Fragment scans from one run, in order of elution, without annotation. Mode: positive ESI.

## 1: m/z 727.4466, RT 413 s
Ion m/z | Int.
89.061 | 0.045
102.070 | 0.013
123.044 | 0.011
131.073 | 0.008
133.089 | 0.041
137.061 | 0.011
165.093 | 0.010
177.114 | 0.026
221.140 | 0.012
223.129 | 0.008
247.209 | 0.033
267.125 | 0.012
291.237 | 0.019
371.170 | 0.009
407.198 | 0.009
441.238 | 0.008
449.253 | 0.010
451.241 | 0.009
539.296 | 0.018
683.410 | 0.034
683.920 | 0.043
684.426 | 0.011
690.867 | 0.008
704.358 | 0.008
724.453 | 0.023
724.942 | 0.014
725.433 | 0.012
727.443 | 1.000

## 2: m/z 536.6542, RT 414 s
Ion m/z | Int.
89.060 | 0.219
115.076 | 0.224
121.065 | 0.206
133.089 | 0.450
177.113 | 0.414
195.103 | 0.231
221.138 | 0.211
247.209 | 0.384
253.105 | 0.196
451.242 | 0.211
508.215 | 0.284
534.644 | 0.533
534.976 | 0.276
536.648 | 1.000

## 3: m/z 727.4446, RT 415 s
Ion m/z | Int.
89.060 | 0.022
124.084 | 0.010
133.088 | 0.041
134.091 | 0.015
155.101 | 0.009
165.097 | 0.009
166.090 | 0.010
177.115 | 0.020
188.106 | 0.010
193.084 | 0.013
205.126 | 0.009
237.111 | 0.011
247.209 | 0.040
248.213 | 0.010
283.121 | 0.010
291.236 | 0.016
307.192 | 0.011
311.149 | 0.009
341.208 | 0.009
353.193 | 0.010
407.207 | 0.009
451.238 | 0.011
683.407 | 0.022
683.917 | 0.011
724.431 | 0.010
724.934 | 0.013
727.443 | 1.000

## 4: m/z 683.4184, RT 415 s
Ion m/z | Int.
89.062 | 0.023
102.065 | 0.008
121.069 | 0.009
122.068 | 0.007
123.045 | 0.011
133.088 | 0.040
144.077 | 0.017
147.081 | 0.027
165.094 | 0.016
166.099 | 0.008
177.115 | 0.023
181.085 | 0.011
188.106 | 0.008
221.140 | 0.010
237.116 | 0.007
241.001 | 0.008
247.210 | 0.010
251.126 | 0.008
289.194 | 0.008
291.235 | 0.021
292.240 | 0.009
388.249 | 0.007
407.212 | 0.007
419.230 | 0.008
539.287 | 0.011
617.373 | 0.007
620.351 | 0.008
639.377 | 0.017
639.901 | 0.007
647.372 | 0.010
681.406 | 0.028
683.415 | 1.000

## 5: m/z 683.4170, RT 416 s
Ion m/z | Int.
89.063 | 0.025
102.070 | 0.012
133.091 | 0.035
137.061 | 0.013
147.086 | 0.011
149.097 | 0.013
165.093 | 0.012
177.113 | 0.032
178.130 | 0.010
197.080 | 0.011
239.086 | 0.010
291.236 | 0.017
325.167 | 0.011
335.201 | 0.012
363.207 | 0.010
407.205 | 0.021
409.228 | 0.011
507.286 | 0.013
639.388 | 0.017
640.399 | 0.018
680.919 | 0.015
681.405 | 0.024
681.471 | 0.011
683.417 | 1.000

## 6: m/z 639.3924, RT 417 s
Ion m/z | Int.
80.055 | 0.014
85.103 | 0.013
89.061 | 0.016
102.069 | 0.021
121.067 | 0.018
133.086 | 0.027
135.081 | 0.011
177.114 | 0.021
179.066 | 0.012
188.105 | 0.012
197.085 | 0.011
199.096 | 0.013
248.209 | 0.016
291.195 | 0.011
291.235 | 0.018
341.160 | 0.017
341.211 | 0.025
351.145 | 0.013
363.182 | 0.015
365.155 | 0.011
370.250 | 0.010
516.275 | 0.011
595.861 | 0.013
596.345 | 0.011
597.324 | 0.011
636.370 | 0.012
636.891 | 0.021
637.429 | 0.032
639.389 | 1.000

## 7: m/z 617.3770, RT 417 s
Ion m/z | Int.
89.060 | 0.019
109.103 | 0.021
119.087 | 0.017
121.067 | 0.022
124.083 | 0.027
133.087 | 0.027
144.080 | 0.015
149.133 | 0.014
165.098 | 0.016
177.124 | 0.014
237.115 | 0.017
247.212 | 0.034
268.984 | 0.015
279.156 | 0.016
289.950 | 0.024
319.227 | 0.077
321.135 | 0.016
333.952 | 0.016
341.213 | 0.019
351.963 | 0.040
352.955 | 0.016
353.965 | 0.014
393.978 | 0.064
408.215 | 0.019
413.980 | 0.033
415.974 | 0.029
455.991 | 0.056
457.332 | 0.022
475.993 | 0.038
477.990 | 0.083
540.010 | 0.229
554.807 | 0.019
558.023 | 0.086
559.023 | 0.014
581.377 | 0.018
617.375 | 1.000

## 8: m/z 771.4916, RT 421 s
Ion m/z | Int.
209.081 | 0.011
281.139 | 0.010
311.145 | 0.013
341.208 | 0.010
401.177 | 0.010
769.546 | 0.010
771.493 | 1.000

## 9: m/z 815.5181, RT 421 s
Ion m/z | Int.
123.043 | 0.013
137.055 | 0.017
237.113 | 0.017
341.213 | 0.016
345.240 | 0.014
381.211 | 0.011
423.163 | 0.011
427.238 | 0.011
815.519 | 1.000

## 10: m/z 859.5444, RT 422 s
Ion m/z | Int.
367.149 | 0.028
401.236 | 0.027
857.526 | 0.028
859.546 | 1.000

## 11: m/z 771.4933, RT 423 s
Ion m/z | Int.
123.085 | 0.016
133.100 | 0.015
193.089 | 0.017
237.109 | 0.015
288.935 | 0.013
311.148 | 0.014
323.257 | 0.013
329.169 | 0.014
469.322 | 0.013
735.398 | 0.014
771.493 | 1.000

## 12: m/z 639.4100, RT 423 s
Ion m/z | Int.
125.098 | 0.018
195.104 | 0.019
197.082 | 0.013
211.153 | 0.014
247.209 | 0.016
251.118 | 0.014
253.140 | 0.017
279.197 | 0.013
339.222 | 0.022
341.214 | 0.015
353.202 | 0.017
357.233 | 0.028
375.245 | 0.043
522.757 | 0.013
637.328 | 0.015
637.402 | 0.018
639.413 | 1.000

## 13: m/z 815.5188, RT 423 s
Ion m/z | Int.
123.045 | 0.026
231.055 | 0.025
253.133 | 0.031
325.157 | 0.026
381.130 | 0.026
397.228 | 0.029
815.521 | 1.000

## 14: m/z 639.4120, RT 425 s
Ion m/z | Int.
123.043 | 0.041
133.103 | 0.024
135.119 | 0.037
295.162 | 0.039
339.225 | 0.059
345.240 | 0.030
357.237 | 0.116
358.238 | 0.035
375.245 | 0.037
636.447 | 0.022
637.396 | 0.041
637.447 | 0.092
639.413 | 1.000

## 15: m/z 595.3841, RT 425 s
Ion m/z | Int.
163.119 | 0.026
179.069 | 0.031
219.106 | 0.028
265.107 | 0.032
283.119 | 0.027
291.243 | 0.027
295.116 | 0.034
303.183 | 0.031
311.152 | 0.029
351.188 | 0.029
357.232 | 0.028
565.257 | 0.078
593.356 | 0.030
593.410 | 0.026
595.387 | 1.000

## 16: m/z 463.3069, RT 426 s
Ion m/z | Int.
135.082 | 0.041
149.098 | 0.051
179.109 | 0.035
259.091 | 0.034
345.242 | 0.120
346.240 | 0.055
461.301 | 0.039
463.307 | 1.000

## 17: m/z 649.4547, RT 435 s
Ion m/z | Int.
123.043 | 0.027
133.101 | 0.038
179.109 | 0.033
253.142 | 0.031
337.178 | 0.030
343.225 | 0.070
345.243 | 0.037
349.168 | 0.039
351.139 | 0.028
353.157 | 0.030
371.181 | 0.032
646.435 | 0.028
647.341 | 0.037
647.452 | 0.106
649.457 | 1.000

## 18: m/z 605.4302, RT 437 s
Ion m/z | Int.
197.082 | 0.042
249.108 | 0.033
251.090 | 0.036
277.220 | 0.046
309.133 | 0.058
309.203 | 0.076
311.158 | 0.034
321.241 | 0.195
327.143 | 0.039
343.224 | 0.072
603.364 | 0.062
605.430 | 1.000

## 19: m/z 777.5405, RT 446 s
Ion m/z | Int.
173.136 | 0.021
197.080 | 0.023
481.287 | 0.022
775.486 | 0.023
777.541 | 1.000

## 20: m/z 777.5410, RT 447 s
Ion m/z | Int.
137.067 | 0.066
197.083 | 0.041
237.110 | 0.041
267.125 | 0.048
775.496 | 0.041
777.540 | 1.000

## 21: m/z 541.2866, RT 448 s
Ion m/z | Int.
80.949 | 0.037
102.093 | 0.119
123.043 | 0.042
123.120 | 0.052
139.010 | 0.035
181.085 | 0.039
195.105 | 0.038
197.080 | 0.083
277.145 | 0.037
283.266 | 0.064
295.154 | 0.041
300.291 | 0.046
311.143 | 0.074
340.326 | 0.362
341.329 | 0.084
453.239 | 0.037
465.232 | 0.044
512.251 | 0.068
538.262 | 0.096
539.273 | 0.039
539.321 | 0.046
541.286 | 1.000

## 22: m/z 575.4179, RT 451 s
Ion m/z | Int.
123.041 | 0.034
191.073 | 0.020
193.085 | 0.023
237.112 | 0.032
293.165 | 0.030
433.255 | 0.021
535.270 | 0.114
573.382 | 0.034
575.417 | 1.000

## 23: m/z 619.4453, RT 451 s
Ion m/z | Int.
123.044 | 0.037
125.993 | 0.033
186.963 | 0.061
195.104 | 0.032
245.940 | 0.062
248.986 | 0.033
269.939 | 0.087
287.946 | 0.054
288.928 | 0.029
289.945 | 0.051
291.939 | 0.035
292.924 | 0.034
309.956 | 0.055
329.964 | 0.049
331.956 | 0.123
332.947 | 0.036
333.959 | 0.046
349.969 | 0.044
351.966 | 0.098
353.958 | 0.077
371.971 | 0.031
393.973 | 0.190
395.965 | 0.036
413.978 | 0.127
415.978 | 0.168
455.985 | 0.183
457.995 | 0.050
476.001 | 0.183
477.995 | 0.360
479.004 | 0.044
495.999 | 0.043
540.011 | 1.000
541.012 | 0.110
558.023 | 0.344
617.423 | 0.031
619.440 | 0.400

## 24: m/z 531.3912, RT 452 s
Ion m/z | Int.
153.057 | 0.023
197.078 | 0.028
528.374 | 0.021
529.361 | 0.026
531.393 | 1.000

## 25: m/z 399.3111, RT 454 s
Ion m/z | Int.
123.042 | 0.058
123.080 | 0.061
137.059 | 0.106
163.079 | 0.054
193.074 | 0.050
209.084 | 0.063
399.312 | 1.000

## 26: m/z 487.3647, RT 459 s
Ion m/z | Int.
121.065 | 0.037
123.044 | 0.062
123.082 | 0.037
137.059 | 0.050
139.078 | 0.037
179.078 | 0.039
181.088 | 0.060
223.097 | 0.041
225.082 | 0.041
485.120 | 0.211
487.366 | 1.000

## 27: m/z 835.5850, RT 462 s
Ion m/z | Int.
121.104 | 0.031
439.231 | 0.027
835.581 | 1.000

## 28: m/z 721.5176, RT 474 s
Ion m/z | Int.
139.081 | 0.024
211.099 | 0.027
237.115 | 0.032
325.168 | 0.028
718.533 | 0.027
719.502 | 0.036
721.513 | 1.000

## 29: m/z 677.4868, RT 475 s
Ion m/z | Int.
251.127 | 0.020
674.452 | 0.023
675.475 | 0.038
677.488 | 1.000

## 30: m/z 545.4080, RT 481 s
Ion m/z | Int.
209.080 | 0.029
489.329 | 0.025
543.367 | 0.031
545.408 | 1.000

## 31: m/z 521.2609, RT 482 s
Ion m/z | Int.
137.059 | 0.007
193.087 | 0.007
195.105 | 0.009
237.111 | 0.007
335.189 | 0.009
419.241 | 0.007
434.252 | 0.016
448.230 | 0.015
449.273 | 0.033
450.271 | 0.019
462.243 | 0.043
463.251 | 0.011
492.224 | 0.010
493.265 | 0.044
506.232 | 0.016
507.235 | 0.010
519.267 | 0.252
521.260 | 1.000

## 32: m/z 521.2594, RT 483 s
Ion m/z | Int.
153.055 | 0.009
159.122 | 0.008
177.094 | 0.012
179.070 | 0.011
181.086 | 0.008
197.079 | 0.010
251.131 | 0.015
267.121 | 0.009
279.156 | 0.007
419.236 | 0.009
433.241 | 0.013
434.253 | 0.013
435.251 | 0.009
448.224 | 0.017
449.270 | 0.030
461.244 | 0.007
462.250 | 0.041
463.248 | 0.016
493.264 | 0.045
494.270 | 0.024
506.229 | 0.018
518.428 | 0.007
519.265 | 0.220
519.336 | 0.008
519.380 | 0.009
521.259 | 1.000

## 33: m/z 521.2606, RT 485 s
Ion m/z | Int.
123.081 | 0.024
138.059 | 0.021
179.073 | 0.023
209.082 | 0.016
253.115 | 0.019
295.157 | 0.016
335.182 | 0.017
391.237 | 0.018
433.210 | 0.021
448.217 | 0.020
449.274 | 0.033
462.249 | 0.061
478.244 | 0.018
493.261 | 0.054
494.259 | 0.028
519.265 | 0.290
519.366 | 0.017
521.259 | 1.000

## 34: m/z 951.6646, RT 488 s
Ion m/z | Int.
295.150 | 0.039
327.136 | 0.039
395.170 | 0.036
951.665 | 1.000

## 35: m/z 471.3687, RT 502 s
Ion m/z | Int.
107.088 | 0.046
149.097 | 0.043
179.063 | 0.051
181.083 | 0.058
193.083 | 0.050
209.082 | 0.074
223.097 | 0.056
251.130 | 0.051
265.103 | 0.039
469.325 | 0.071
471.369 | 1.000

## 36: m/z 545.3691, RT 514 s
Ion m/z | Int.
109.067 | 0.048
123.044 | 0.072
137.060 | 0.069
197.079 | 0.074
209.080 | 0.082
223.100 | 0.067
235.132 | 0.045
237.111 | 0.055
255.164 | 0.041
295.156 | 0.067
333.206 | 0.045
543.389 | 0.081
545.369 | 1.000

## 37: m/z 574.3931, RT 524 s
Ion m/z | Int.
123.043 | 0.118
177.093 | 0.040
179.070 | 0.059
179.101 | 0.037
181.085 | 0.078
182.088 | 0.046
198.083 | 0.033
223.096 | 0.042
237.113 | 0.132
253.141 | 0.037
265.108 | 0.033
283.118 | 0.043
295.162 | 0.037
443.236 | 0.039
574.392 | 1.000

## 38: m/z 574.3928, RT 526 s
Ion m/z | Int.
123.043 | 0.099
137.064 | 0.047
177.089 | 0.057
179.069 | 0.038
179.110 | 0.036
181.088 | 0.078
183.066 | 0.045
195.106 | 0.045
209.083 | 0.047
223.095 | 0.042
237.111 | 0.069
251.132 | 0.058
267.118 | 0.040
279.150 | 0.034
281.141 | 0.035
295.124 | 0.071
295.159 | 0.080
574.393 | 1.000

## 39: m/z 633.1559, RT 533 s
Ion m/z | Int.
123.043 | 0.067
132.992 | 0.025
137.058 | 0.030
163.075 | 0.021
179.108 | 0.024
193.122 | 0.022
195.101 | 0.031
197.084 | 0.023
209.078 | 0.025
223.066 | 0.046
224.069 | 0.025
225.062 | 0.020
235.134 | 0.030
237.113 | 0.056
253.112 | 0.028
253.144 | 0.025
255.121 | 0.031
269.141 | 0.023
283.119 | 0.028
295.152 | 0.051
300.064 | 0.046
309.170 | 0.044
325.162 | 0.023
329.162 | 0.031
329.248 | 0.055
351.179 | 0.020
356.073 | 0.045
357.072 | 0.045
358.077 | 0.028
373.103 | 0.026
379.177 | 0.034
431.097 | 0.021
631.284 | 0.037
631.334 | 0.042
631.490 | 0.035
633.155 | 1.000

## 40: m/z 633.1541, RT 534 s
Ion m/z | Int.
123.043 | 0.027
137.059 | 0.032
177.090 | 0.022
179.072 | 0.031
179.102 | 0.039
181.090 | 0.035
183.068 | 0.022
195.100 | 0.030
197.079 | 0.068
209.077 | 0.024
223.061 | 0.022
223.098 | 0.026
235.136 | 0.030
237.114 | 0.037
253.107 | 0.022
271.114 | 0.021
295.155 | 0.051
299.066 | 0.032
307.189 | 0.020
311.146 | 0.036
311.187 | 0.024
323.145 | 0.023
327.175 | 0.021
329.154 | 0.025
351.178 | 0.028
355.082 | 0.024
356.070 | 0.022
357.071 | 0.098
361.027 | 0.021
365.199 | 0.023
385.183 | 0.024
573.449 | 0.020
631.344 | 0.029
631.455 | 0.028
631.513 | 0.023
633.154 | 1.000

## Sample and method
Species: Ceratotherium simum simum
Acquired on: maXis
Study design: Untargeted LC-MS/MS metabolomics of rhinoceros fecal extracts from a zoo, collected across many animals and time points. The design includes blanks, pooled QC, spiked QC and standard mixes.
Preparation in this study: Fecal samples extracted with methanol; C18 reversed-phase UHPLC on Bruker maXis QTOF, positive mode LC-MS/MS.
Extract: methanol
Method: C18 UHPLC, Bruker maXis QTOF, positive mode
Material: feces
Project: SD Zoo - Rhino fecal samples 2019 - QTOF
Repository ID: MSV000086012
